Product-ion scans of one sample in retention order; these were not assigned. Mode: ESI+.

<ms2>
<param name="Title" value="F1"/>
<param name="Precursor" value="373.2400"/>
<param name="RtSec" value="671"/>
<mzs>99.0284 105.0678 122.0959 134.0949 144.0828 152.0539 153.0550 166.0646 180.0829 181.0861 188.0515 218.1025 219.1003 232.1149 260.1526 270.1305 342.2210 343.2306 357.2257 357.2717 358.2223 373.2424</mzs>
<intensities>13 20 15 19 13 15 18 26 34 18 30 22 15 14 18 14 19 15 18 14 15 100</intensities>
</ms2>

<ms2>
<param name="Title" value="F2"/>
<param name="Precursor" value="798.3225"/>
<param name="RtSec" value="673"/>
<mzs>134.0965 153.0610 177.0922 188.0509 219.0950 246.1319 312.1779 344.2039 350.1935 354.1547 476.2651 477.2606 508.2872 512.2419 544.2667 545.2692 546.2649 762.3541 763.3536 764.3495 765.3565 798.3275</mzs>
<intensities>25 12 12 10 21 10 15 25 9 22 20 9 18 19 73 27 31 54 57 31 22 100</intensities>
</ms2>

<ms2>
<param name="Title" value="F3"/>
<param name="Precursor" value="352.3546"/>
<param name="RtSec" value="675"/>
<mzs>184.1760 226.1659 226.2197 282.2746 313.2910 331.3021 350.1860 352.3586</mzs>
<intensities>3 4 4 3 3 5 2 100</intensities>
</ms2>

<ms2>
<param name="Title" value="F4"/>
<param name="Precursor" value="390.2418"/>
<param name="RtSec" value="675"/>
<mzs>107.0861 119.0711 131.0850 134.0965 149.0225 152.0529 153.0607 159.1153 166.0680 173.0276 178.0672 180.0868 186.0368 188.0525 189.0561 219.0964 272.1518 288.1721 372.2408 374.2438 376.1272 390.2401</mzs>
<intensities>5 6 5 43 6 7 11 5 6 10 14 6 5 100 14 27 5 5 8 5 6 19</intensities>
</ms2>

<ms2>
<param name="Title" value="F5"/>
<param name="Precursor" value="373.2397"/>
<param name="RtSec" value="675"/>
<mzs>105.0671 107.0849 111.0286 131.0843 145.0971 146.1134 166.0693 180.0849 181.0863 188.0533 189.0557 199.1479 218.0954 219.0943 244.7881 300.1753 341.7304 342.2245 357.2322 358.2478 371.2385 373.2399</mzs>
<intensities>23 15 14 33 19 17 26 13 15 16 35 19 19 18 18 18 18 36 30 18 14 100</intensities>
</ms2>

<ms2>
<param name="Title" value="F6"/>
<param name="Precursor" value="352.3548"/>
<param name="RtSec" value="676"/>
<mzs>170.1593 188.0496 198.1890 312.3036 313.3011 331.2992 352.3559</mzs>
<intensities>6 13 6 5 7 6 100</intensities>
</ms2>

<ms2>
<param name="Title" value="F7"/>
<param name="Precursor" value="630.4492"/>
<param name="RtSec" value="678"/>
<mzs>97.0063 131.0833 133.1017 134.0957 137.0400 140.0518 169.1721 173.0295 178.0702 188.0525 219.0956 224.1078 345.1748 358.2213 359.3640 376.2303 377.2307 522.6526 578.4211 628.3638 628.4796 630.4558</mzs>
<intensities>9 7 8 19 8 9 8 11 9 26 23 8 7 18 8 51 12 8 7 8 32 100</intensities>
</ms2>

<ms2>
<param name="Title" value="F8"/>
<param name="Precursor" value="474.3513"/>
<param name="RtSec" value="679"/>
<mzs>125.0583 134.0973 135.0450 151.0829 153.0555 153.0931 171.0662 171.1179 188.0523 189.0597 203.1119 203.1484 219.0951 291.9590 298.8433 365.1944 395.3161 456.8532 471.3365 472.2507 472.3396 474.3555</mzs>
<intensities>34 16 11 7 40 6 36 6 12 7 9 7 12 6 7 7 12 6 8 11 14 100</intensities>
</ms2>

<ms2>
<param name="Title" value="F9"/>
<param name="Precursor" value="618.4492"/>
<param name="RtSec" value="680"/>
<mzs>100.0389 105.0714 112.0230 134.0964 140.0521 155.0823 157.0967 188.0526 219.0946 221.0905 310.2343 328.2538 358.2201 372.2350 373.2380 390.2473 391.2468 392.2425 393.6594 488.1880 601.4338 615.7673</mzs>
<intensities>8 8 9 44 10 9 7 33 33 10 8 8 10 13 8 100 28 11 8 11 8 9</intensities>
</ms2>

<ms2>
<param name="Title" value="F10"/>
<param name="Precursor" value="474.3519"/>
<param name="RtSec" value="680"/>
<mzs>105.0704 112.0205 119.0840 125.0581 134.0960 135.0423 135.1189 153.0534 165.1247 166.0706 171.0652 172.0804 173.0979 188.0558 203.1541 219.0947 252.1270 361.1985 362.2254 365.1973 417.2972 474.3546</mzs>
<intensities>6 5 5 12 15 10 4 15 5 4 7 5 4 20 8 5 5 5 11 10 5 100</intensities>
</ms2>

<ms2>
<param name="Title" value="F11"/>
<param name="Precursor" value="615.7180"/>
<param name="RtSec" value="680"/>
<mzs>112.0225 134.0956 135.1006 140.0524 188.0521 211.0051 219.0954 220.0964 340.2105 358.2180 372.2346 390.2451 391.2474 576.7894 593.7796 594.7749 595.2908 595.7813 596.2322 612.7664 613.2734 613.7736</mzs>
<intensities>24 100 23 20 52 21 59 21 18 25 35 100 54 19 21 25 16 20 19 48 36 35</intensities>
</ms2>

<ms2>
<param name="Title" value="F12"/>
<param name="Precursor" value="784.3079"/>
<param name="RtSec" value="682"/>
<mzs>134.0959 181.1049 184.0717 185.0744 188.0521 189.0507 219.0946 232.1172 391.2863 392.2876 393.2971 394.2996 401.1816 413.2643 414.2695 494.2757 498.2196 499.2293 500.2248 566.2230 782.5666 784.3093</mzs>
<intensities>35 14 34 12 45 14 13 10 13 13 62 20 11 100 19 15 18 13 13 13 23 23</intensities>
</ms2>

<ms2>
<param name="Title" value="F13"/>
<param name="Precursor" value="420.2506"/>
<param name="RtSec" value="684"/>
<mzs>125.0584 134.0983 134.1269 140.0495 145.1039 151.1526 157.0830 164.0703 188.0527 190.0737 193.0962 194.0652 208.0791 219.0927 224.1155 247.1352 314.1092 323.1010 327.2714 404.2304 412.1888 420.2537</mzs>
<intensities>9 30 7 6 6 6 7 6 28 9 11 8 7 15 10 6 6 6 10 7 7 100</intensities>
</ms2>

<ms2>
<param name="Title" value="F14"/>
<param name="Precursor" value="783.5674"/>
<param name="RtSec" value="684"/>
<mzs>134.0959 178.0721 184.0737 185.0759 188.0515 219.0952 272.1482 301.1415 391.2837 392.2854 393.2960 394.3007 399.6604 413.2658 414.2704 415.2727 494.2796 530.2435 566.2214 780.4990 781.5421 783.5702</mzs>
<intensities>14 5 28 5 9 7 5 7 61 9 72 17 5 100 23 11 5 7 7 5 6 8</intensities>
</ms2>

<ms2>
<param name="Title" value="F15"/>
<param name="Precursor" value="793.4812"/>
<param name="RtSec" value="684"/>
<mzs>134.0929 152.0505 177.0912 184.0722 188.0539 219.0957 220.0957 228.0783 292.1830 338.1990 354.1547 370.2214 460.2045 476.2636 508.2851 512.2372 544.2627 545.2665 760.3361 762.3509 763.3574 793.4868</mzs>
<intensities>35 22 24 30 16 24 18 14 12 12 19 14 13 19 32 24 72 15 17 100 26 30</intensities>
</ms2>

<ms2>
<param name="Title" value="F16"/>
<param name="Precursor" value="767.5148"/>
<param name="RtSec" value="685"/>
<mzs>188.0530 203.1535 301.1407 374.2118 375.2159 376.2130 377.2120 413.2656 414.2701 415.2753 420.2540 421.2564 767.5217</mzs>
<intensities>5 16 12 100 41 13 4 82 32 6 11 5 33</intensities>
</ms2>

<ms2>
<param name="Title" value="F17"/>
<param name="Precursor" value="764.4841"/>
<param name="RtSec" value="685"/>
<mzs>203.1540 301.1392 374.2127 375.2148 376.2127 413.2667 414.2693</mzs>
<intensities>9 7 100 23 7 62 17</intensities>
</ms2>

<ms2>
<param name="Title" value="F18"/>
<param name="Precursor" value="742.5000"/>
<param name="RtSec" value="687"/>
<mzs>320.2078 352.2324 374.2125 375.2160 376.2145 391.2816 392.2865</mzs>
<intensities>4 6 100 26 8 51 12</intensities>
</ms2>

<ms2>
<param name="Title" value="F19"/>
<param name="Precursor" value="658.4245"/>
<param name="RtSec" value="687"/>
<mzs>161.0962 188.0507 203.1530 215.1764 216.0976 219.0937 220.0937 228.1415 274.1440 276.1512 292.1540 374.1503 388.2267 426.2559 486.2863 519.4421 535.3864 538.3831 546.3069 547.3029 598.4052 658.4277</mzs>
<intensities>5 12 5 5 5 6 7 13 13 6 15 7 6 7 10 5 5 5 8 7 9 100</intensities>
</ms2>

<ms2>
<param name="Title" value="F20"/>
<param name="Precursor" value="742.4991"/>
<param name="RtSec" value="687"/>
<mzs>374.2125 375.2165 376.2111 391.2820 392.2865</mzs>
<intensities>100 25 7 61 13</intensities>
</ms2>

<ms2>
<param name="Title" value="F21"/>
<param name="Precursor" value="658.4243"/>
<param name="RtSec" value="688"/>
<mzs>112.0230 188.0517 203.1530 219.0960 228.1415 246.1510 247.1358 274.1461 292.1546 310.1639 314.1386 374.2130 389.2355 426.2607 429.2324 486.2789 487.2805 539.3875 546.2996 598.4041 656.4307 658.4291</mzs>
<intensities>6 6 6 9 15 14 5 20 19 5 6 5 7 9 5 15 8 5 10 13 5 100</intensities>
</ms2>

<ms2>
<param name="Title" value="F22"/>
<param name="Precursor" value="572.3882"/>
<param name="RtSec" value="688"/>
<mzs>121.1025 134.0957 159.1137 188.0529 202.1227 219.0961 220.0991 220.1341 230.1186 248.1262 266.1366 288.1180 317.1690 348.1397 400.2419 401.2502 439.9034 460.2654 512.3658 570.2521 570.4801 572.3917</mzs>
<intensities>5 15 3 18 9 4 4 4 4 6 7 4 6 4 8 4 4 13 8 4 6 100</intensities>
</ms2>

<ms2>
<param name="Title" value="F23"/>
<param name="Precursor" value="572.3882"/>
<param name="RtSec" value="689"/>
<mzs>119.0815 134.0943 152.0497 175.1102 188.0530 189.0511 202.1216 219.0963 220.1323 230.1162 248.1277 249.1301 250.1347 266.1376 288.1201 348.1388 400.2465 460.2637 512.3696 569.4263 570.4115 572.3931</mzs>
<intensities>4 12 5 4 5 3 11 9 7 7 13 5 4 6 7 5 24 9 13 4 6 100</intensities>
</ms2>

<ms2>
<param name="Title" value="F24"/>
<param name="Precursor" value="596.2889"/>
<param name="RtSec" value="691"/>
<mzs>105.0695 134.0976 135.1015 140.0536 143.0630 180.0838 181.0895 183.1179 185.1331 188.0519 189.0532 219.0952 220.0947 372.2403 399.6652 400.1742 555.2762 560.3176 577.3058 579.3013 594.5172 596.2828</mzs>
<intensities>12 62 22 17 22 14 14 12 11 35 12 100 21 25 12 13 13 11 23 15 14 24</intensities>
</ms2>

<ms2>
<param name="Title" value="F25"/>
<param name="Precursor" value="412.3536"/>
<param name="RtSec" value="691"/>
<mzs>105.0687 112.0231 119.0831 124.0710 134.0938 143.0609 152.0529 154.0838 161.0968 166.0762 188.0512 188.1463 189.0529 219.0919 293.1683 308.2944 384.3612 395.3675 398.1981 409.8509 410.1826 412.3562</mzs>
<intensities>19 9 5 6 12 6 5 6 6 7 10 6 5 16 5 13 4 7 6 6 6 100</intensities>
</ms2>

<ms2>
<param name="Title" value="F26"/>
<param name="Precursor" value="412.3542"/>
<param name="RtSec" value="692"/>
<mzs>105.0710 112.0209 114.0181 124.0758 126.0535 134.1008 140.0522 141.0597 143.0638 166.0640 166.0952 174.0571 178.0659 188.0539 219.0952 241.2519 242.2589 308.2918 320.2953 332.1659 410.1797 412.3542</mzs>
<intensities>19 33 10 22 16 15 15 8 11 11 8 11 11 40 14 30 12 38 10 8 9 100</intensities>
</ms2>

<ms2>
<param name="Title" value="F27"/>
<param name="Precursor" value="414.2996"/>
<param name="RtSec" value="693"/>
<mzs>111.1156 134.0951 140.0493 143.0582 154.0715 173.0358 174.0561 176.0602 188.0520 189.0551 207.1165 219.0939 241.2530 242.2566 257.0962 308.2950 331.2057 368.2647 369.2678 375.2616 412.3571 414.3036</mzs>
<intensities>7 17 6 4 7 6 7 6 21 8 4 9 24 10 6 4 4 13 4 5 25 100</intensities>
</ms2>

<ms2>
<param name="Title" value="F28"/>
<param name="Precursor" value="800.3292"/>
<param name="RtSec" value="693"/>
<mzs>134.0958 140.0540 178.0691 219.0966 222.1130 240.1221 272.1480 464.3735 476.2674 508.2880 544.2655 546.2797 548.2686 580.2397 582.2428 583.2555 762.3499 763.3559 764.3539 765.3585 798.3270 800.3370</mzs>
<intensities>48 22 16 26 65 17 16 23 23 27 43 68 16 29 19 16 37 41 29 15 49 100</intensities>
</ms2>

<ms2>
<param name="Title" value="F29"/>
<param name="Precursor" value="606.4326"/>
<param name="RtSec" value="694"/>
<mzs>134.0954 140.0480 143.0691 159.1194 188.0514 217.1208 219.0957 220.0969 322.1647 336.1720 372.2372 373.2432 374.2531 392.6632 497.1734 497.6669 568.7844 569.7814 588.7608 604.2764 604.4234 606.4353</mzs>
<intensities>26 9 8 7 100 9 40 12 10 8 14 8 10 8 9 9 9 10 8 10 7 37</intensities>
</ms2>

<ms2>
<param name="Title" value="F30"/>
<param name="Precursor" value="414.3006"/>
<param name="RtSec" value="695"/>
<mzs>97.1019 105.0708 125.1327 134.0983 140.0482 153.1027 166.0660 168.0782 174.0569 188.0498 197.1302 198.0752 219.0946 241.2525 242.2552 313.8024 368.2655 369.2664 374.2524 390.2389 412.3520 414.3035</mzs>
<intensities>7 8 4 9 6 4 5 5 9 12 7 4 13 47 5 4 6 5 5 5 5 100</intensities>
</ms2>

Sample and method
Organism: Cyanobacteria
Mass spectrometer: maXis
Preparation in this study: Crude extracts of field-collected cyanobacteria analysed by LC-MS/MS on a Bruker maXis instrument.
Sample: material: field-collected marine cyanobacteria crude extract; method: maXis LC-MS/MS
Title: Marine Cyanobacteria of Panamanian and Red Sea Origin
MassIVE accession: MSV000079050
